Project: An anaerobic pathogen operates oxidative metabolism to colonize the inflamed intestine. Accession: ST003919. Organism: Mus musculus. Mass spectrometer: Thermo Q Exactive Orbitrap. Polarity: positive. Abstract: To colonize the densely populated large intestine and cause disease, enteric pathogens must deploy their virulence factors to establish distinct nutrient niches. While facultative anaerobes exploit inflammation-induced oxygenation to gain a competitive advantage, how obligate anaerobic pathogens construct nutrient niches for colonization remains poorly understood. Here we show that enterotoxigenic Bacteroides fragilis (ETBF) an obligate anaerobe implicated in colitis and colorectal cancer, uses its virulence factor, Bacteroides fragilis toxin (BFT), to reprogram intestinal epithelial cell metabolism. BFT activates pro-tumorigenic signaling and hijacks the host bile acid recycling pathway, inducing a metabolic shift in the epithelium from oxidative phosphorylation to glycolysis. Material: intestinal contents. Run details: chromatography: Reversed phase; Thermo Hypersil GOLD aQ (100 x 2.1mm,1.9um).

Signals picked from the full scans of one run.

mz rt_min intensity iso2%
533.804 9.88 2.3e6 -
534.055 9.88 2.6e6 -
711.403 9.89 1.9e6 -
427.245 9.89 1.1e6 -
83.061 9.90 1.2e6 -
118.086 9.92 2.1e6 -
467.250 9.92 1.6e6 -
289.165 9.95 1.1e6 -
521.806 9.96 3.3e6 -
311.146 9.96 1.2e6 -
306.191 9.96 1.0e6 -
477.305 9.97 7.9e6 -
83.061 9.97 1.1e6 -
206.081 9.99 1.1e6 -
206.081 10.00 1.2e6 -
553.641 10.02 9.7e5 -
271.060 10.02 5.6e6 1
401.182 10.05 1.3e6 -
83.061 10.06 1.0e6 -
118.086 10.07 2.1e6 -
586.313 10.07 1.1e6 -
118.086 10.09 2.1e6 -
493.273 10.09 2.0e6 5
901.412 10.10 2.1e6 14
451.210 10.10 1.3e6 -
895.949 10.11 1.8e6 -
689.372 10.13 1.2e6 -
656.182 10.16 1.0e6 7
608.825 10.17 1.0e6 -
437.171 10.23 8.7e5 -
234.149 10.25 3.3e6 -
396.171 10.25 1.5e6 -
83.061 10.25 1.0e6 -
118.086 10.26 2.1e6 -
519.113 10.27 1.2e6 6
435.165 10.28 8.9e5 -
609.251 10.30 1.4e6 6
118.086 10.32 2.0e6 -
659.369 10.32 2.1e6 -
656.182 10.33 1.0e6 8
1017.529 10.37 8.3e5 -
763.148 10.37 1.1e6 -
611.121 10.37 8.4e5 -
763.398 10.38 1.8e6 -
610.920 10.38 1.2e6 -
460.590 10.41 8.5e5 -
690.382 10.42 8.7e5 -
83.061 10.43 1.1e6 -
118.086 10.43 2.2e6 -
857.766 10.46 9.0e5 -
754.402 10.47 8.4e5 -
642.277 10.51 2.7e6 7
437.775 10.51 8.6e5 -
642.869 10.53 1.5e6 -
626.172 10.54 1.6e6 -
351.017 10.55 6.5e6 4
736.123 10.56 8.3e5 -
736.374 10.57 1.2e6 -
572.234 10.57 9.3e5 7
118.086 10.58 2.2e6 -
83.061 10.59 1.2e6 -
788.430 10.59 2.8e6 11
489.606 10.59 1.5e6 -
733.905 10.59 1.1e6 -
271.060 10.60 2.1e6 -
394.719 10.60 1.5e6 -
118.086 10.65 2.2e6 -
735.912 10.65 9.7e5 -
260.149 10.65 1.3e6 -
596.161 10.67 8.4e5 6
255.065 10.72 8.7e5 -
118.086 10.75 2.1e6 -
724.373 10.76 4.8e6 -
724.123 10.76 3.4e6 -
965.161 10.76 3.2e6 -
118.086 10.77 2.2e6 -
205.071 10.79 1.6e6 -
664.828 10.81 2.1e6 -
325.151 10.81 1.7e6 -
205.071 10.81 1.3e6 -
651.360 10.84 1.1e6 -
83.061 10.89 1.1e6 -
118.086 10.89 2.0e6 -
381.181 10.90 8.4e5 -
83.061 10.91 1.0e6 -
83.061 10.94 1.1e6 -
118.086 10.95 2.1e6 -
727.885 10.98 1.7e6 -
789.450 11.05 1.1e6 -
277.047 11.06 3.1e6 -
118.086 11.07 2.6e6 -
278.050 11.07 8.5e5 -
531.105 11.08 6.0e6 7
277.047 11.09 5.2e6 -
83.061 11.09 1.6e6 -
463.184 11.11 8.5e5 -
441.202 11.13 4.1e6 3
616.222 11.15 1.5e6 9
83.061 11.15 1.3e6 -
594.240 11.15 1.2e6 -
